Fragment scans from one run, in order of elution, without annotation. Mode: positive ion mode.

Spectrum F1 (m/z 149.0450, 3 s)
#Mass int
73.047 0.47
75.027 0.40
79.949 0.16
91.058 1.00
93.037 0.49
115.970 0.25
116.967 0.20
121.029 0.34
133.015 0.10
138.986 0.15
143.926 0.12
149.045 0.68

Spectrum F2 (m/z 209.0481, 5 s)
#Mass int
125.475 0.19
203.939 1.00
209.048 0.32

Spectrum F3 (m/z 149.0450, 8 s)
#Mass int
71.052 0.07
73.047 0.45
75.027 0.20
80.945 0.10
91.058 1.00
93.037 0.51
101.104 0.10
115.970 0.26
116.966 0.10
121.029 0.34
121.039 0.09
133.015 0.09
138.986 0.09
143.977 0.14
146.183 0.09
149.044 0.41

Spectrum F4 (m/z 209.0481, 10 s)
#Mass int
185.928 0.28
203.938 1.00
209.048 0.28

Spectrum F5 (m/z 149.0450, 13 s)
#Mass int
73.047 0.40
75.027 0.22
79.950 0.10
91.058 1.00
93.037 0.51
115.970 0.40
116.966 0.15
121.028 0.32
149.045 0.41

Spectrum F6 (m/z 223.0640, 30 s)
#Mass int
70.066 0.03
73.047 0.06
86.097 0.04
88.022 0.13
91.058 0.13
91.063 0.03
120.081 1.00
134.027 0.16
153.197 0.03
166.086 0.38
177.103 0.10
180.983 0.03
184.022 0.03
207.032 0.05
209.012 0.04
223.063 0.23

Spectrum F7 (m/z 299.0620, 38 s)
#Mass int
61.011 0.06
73.048 0.06
91.058 0.07
136.062 0.59
137.067 0.38
192.015 0.03
267.001 0.05
281.050 0.07
283.029 0.17
285.028 0.10
299.062 1.00

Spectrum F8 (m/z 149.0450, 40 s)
#Mass int
73.047 0.46
75.027 0.33
91.058 1.00
93.037 0.54
111.990 0.12
115.970 0.13
121.029 0.40
121.039 0.10
149.044 0.47

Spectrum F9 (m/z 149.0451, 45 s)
#Mass int
73.047 0.41
75.027 0.35
91.058 1.00
93.037 0.60
115.970 0.20
121.029 0.36
121.039 0.12
131.032 0.12
149.045 0.60

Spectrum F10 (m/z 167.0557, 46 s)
#Mass int
94.022 0.25
111.092 0.25
116.967 0.33
144.002 0.50
167.056 1.00

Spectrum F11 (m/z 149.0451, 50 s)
#Mass int
65.039 0.11
73.047 0.42
75.027 0.26
91.058 1.00
93.038 0.48
115.971 0.20
116.966 0.17
121.029 0.43
138.986 0.10
149.045 0.44

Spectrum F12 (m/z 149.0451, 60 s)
#Mass int
65.039 0.09
73.048 0.47
75.027 0.25
91.058 1.00
93.037 0.50
115.970 0.27
116.966 0.18
121.029 0.40
121.038 0.11
149.044 0.63

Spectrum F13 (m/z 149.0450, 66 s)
#Mass int
65.039 0.09
73.047 0.49
75.027 0.28
91.058 1.00
93.037 0.46
111.897 0.08
115.970 0.28
116.966 0.15
121.029 0.45
121.038 0.13
131.050 0.10
138.986 0.09
149.044 0.47

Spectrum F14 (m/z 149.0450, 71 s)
#Mass int
73.047 0.27
75.027 0.22
91.058 1.00
93.037 0.46
115.970 0.20
116.966 0.10
121.029 0.41
121.039 0.11
121.065 0.09
138.986 0.09
143.977 0.09
149.045 0.48

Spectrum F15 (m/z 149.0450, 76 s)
#Mass int
51.924 0.10
65.039 0.14
73.048 0.49
75.027 0.36
91.058 1.00
93.037 0.43
115.970 0.51
116.967 0.19
121.029 0.47
121.039 0.19
149.045 0.64

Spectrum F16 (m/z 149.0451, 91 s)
#Mass int
65.039 0.09
73.048 0.53
73.051 0.10
75.027 0.23
79.949 0.09
91.058 1.00
93.037 0.51
115.970 0.26
116.967 0.17
120.978 0.11
121.029 0.30
138.986 0.18
149.045 0.52

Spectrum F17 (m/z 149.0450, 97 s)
#Mass int
68.071 0.09
73.047 0.53
75.027 0.39
91.058 1.00
93.037 0.54
115.970 0.37
121.029 0.39
138.986 0.21
149.045 0.53

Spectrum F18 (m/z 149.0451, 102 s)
#Mass int
65.039 0.13
73.047 0.46
75.027 0.28
91.058 1.00
93.037 0.60
100.027 0.10
115.970 0.30
116.967 0.16
121.029 0.39
138.987 0.12
143.857 0.11
149.045 0.67

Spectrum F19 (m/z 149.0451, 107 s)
#Mass int
73.047 0.65
75.027 0.28
91.058 1.00
93.037 0.62
115.970 0.31
116.966 0.17
121.029 0.47
121.065 0.15
138.986 0.13
149.045 0.66

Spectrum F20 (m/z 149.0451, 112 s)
#Mass int
73.047 0.33
75.027 0.31
75.947 0.10
79.949 0.10
91.058 1.00
93.037 0.55
115.970 0.21
116.967 0.15
121.029 0.39
122.103 0.13
138.986 0.17
149.045 0.56

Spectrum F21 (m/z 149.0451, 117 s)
#Mass int
65.039 0.09
73.047 0.42
75.027 0.19
91.058 1.00
93.037 0.53
115.970 0.26
121.029 0.29
149.044 0.46

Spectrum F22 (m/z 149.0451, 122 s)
#Mass int
65.039 0.18
73.047 0.40
75.027 0.26
79.949 0.12
91.058 1.00
93.037 0.59
115.970 0.27
121.029 0.36
121.039 0.14
149.045 0.52

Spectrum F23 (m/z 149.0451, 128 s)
#Mass int
73.047 0.38
75.027 0.25
91.058 1.00
93.037 0.57
115.971 0.19
116.966 0.14
121.029 0.33
121.065 0.12
127.169 0.09
130.122 0.09
149.045 0.62

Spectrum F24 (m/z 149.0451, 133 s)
#Mass int
51.028 0.09
65.039 0.15
73.047 0.39
75.027 0.27
91.058 1.00
93.037 0.38
93.071 0.09
115.970 0.25
116.966 0.12
121.029 0.39
149.045 0.42

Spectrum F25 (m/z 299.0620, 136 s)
#Mass int
140.052 0.05
220.230 0.05
220.281 0.21
266.998 0.06
281.051 0.07
283.029 0.22
285.029 0.10
299.062 1.00

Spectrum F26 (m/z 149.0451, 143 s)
#Mass int
65.039 0.15
73.047 0.41
75.027 0.36
91.058 1.00
93.037 0.45
114.986 0.11
115.970 0.31
116.966 0.13
121.029 0.54
121.038 0.13
149.045 0.57

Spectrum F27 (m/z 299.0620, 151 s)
#Mass int
63.047 0.05
73.048 0.08
75.912 0.06
136.959 0.07
157.164 0.05
220.225 0.06
220.270 0.20
283.029 0.14
285.028 0.11
299.061 1.00

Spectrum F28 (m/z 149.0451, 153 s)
#Mass int
73.047 0.45
75.027 0.25
91.058 1.00
93.037 0.59
115.970 0.25
116.967 0.20
121.029 0.53
134.952 0.13
138.985 0.18
149.044 0.65

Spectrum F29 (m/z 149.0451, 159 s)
#Mass int
73.047 0.41
75.027 0.28
91.058 1.00
93.037 0.53
115.970 0.17
121.029 0.37
121.039 0.13
149.045 0.52

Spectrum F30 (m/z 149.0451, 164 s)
#Mass int
57.902 0.11
65.039 0.20
73.048 0.41
75.027 0.29
91.058 1.00
93.037 0.50
115.970 0.18
121.029 0.49
121.112 0.13
149.045 0.48

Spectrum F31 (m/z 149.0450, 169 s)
#Mass int
58.928 0.09
65.039 0.12
73.047 0.35
75.027 0.26
79.949 0.11
91.058 1.00
93.037 0.47
115.970 0.21
121.028 0.47
138.987 0.14
149.045 0.55

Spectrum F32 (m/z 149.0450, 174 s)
#Mass int
65.039 0.11
73.048 0.52
75.027 0.23
91.058 1.00
93.037 0.44
115.970 0.29
116.967 0.14
121.029 0.41
121.039 0.12
149.044 0.60

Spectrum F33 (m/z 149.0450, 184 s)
#Mass int
73.047 0.42
75.027 0.28
87.052 0.12
91.058 1.00
93.037 0.34
115.970 0.22
121.029 0.32
149.045 0.53

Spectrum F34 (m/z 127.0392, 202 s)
#Mass int
53.039 0.06
55.019 0.10
57.034 0.04
71.050 0.13
81.034 0.06
81.070 0.04
86.097 0.03
99.045 0.11
109.028 0.04
127.039 1.00

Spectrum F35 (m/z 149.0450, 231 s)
#Mass int
61.992 0.10
73.047 0.38
75.027 0.25
91.058 1.00
93.037 0.45
115.970 0.14
121.029 0.36
149.045 0.56

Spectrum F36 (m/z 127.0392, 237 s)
#Mass int
53.039 0.06
55.019 0.10
57.034 0.03
58.988 0.03
71.050 0.10
81.034 0.08
86.097 0.04
99.044 0.06
109.028 0.07
127.039 1.00

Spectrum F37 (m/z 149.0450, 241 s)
#Mass int
65.039 0.13
73.047 0.58
75.027 0.29
91.058 1.00
93.037 0.66
115.970 0.19
121.029 0.40
121.039 0.16
149.045 0.71

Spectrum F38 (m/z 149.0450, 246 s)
#Mass int
65.039 0.20
73.047 0.41
75.027 0.28
91.058 1.00
93.037 0.64
121.029 0.62
121.039 0.22
145.023 0.16
149.045 0.58

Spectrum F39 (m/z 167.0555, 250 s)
#Mass int
139.124 0.19
149.024 1.00
149.064 0.19
167.056 0.41

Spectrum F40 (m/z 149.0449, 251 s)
#Mass int
54.048 0.07
65.039 0.32
73.047 0.28
75.027 0.16
91.058 0.66
93.037 0.23
111.044 0.11
121.029 1.00
121.040 0.23
133.015 0.08

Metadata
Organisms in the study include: Botrytis cinerea, Bacillus subtilis
Mass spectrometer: Q Exactive HF
Sample: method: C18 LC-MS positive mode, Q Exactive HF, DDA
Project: Botrytis-Bacillus - Interaction
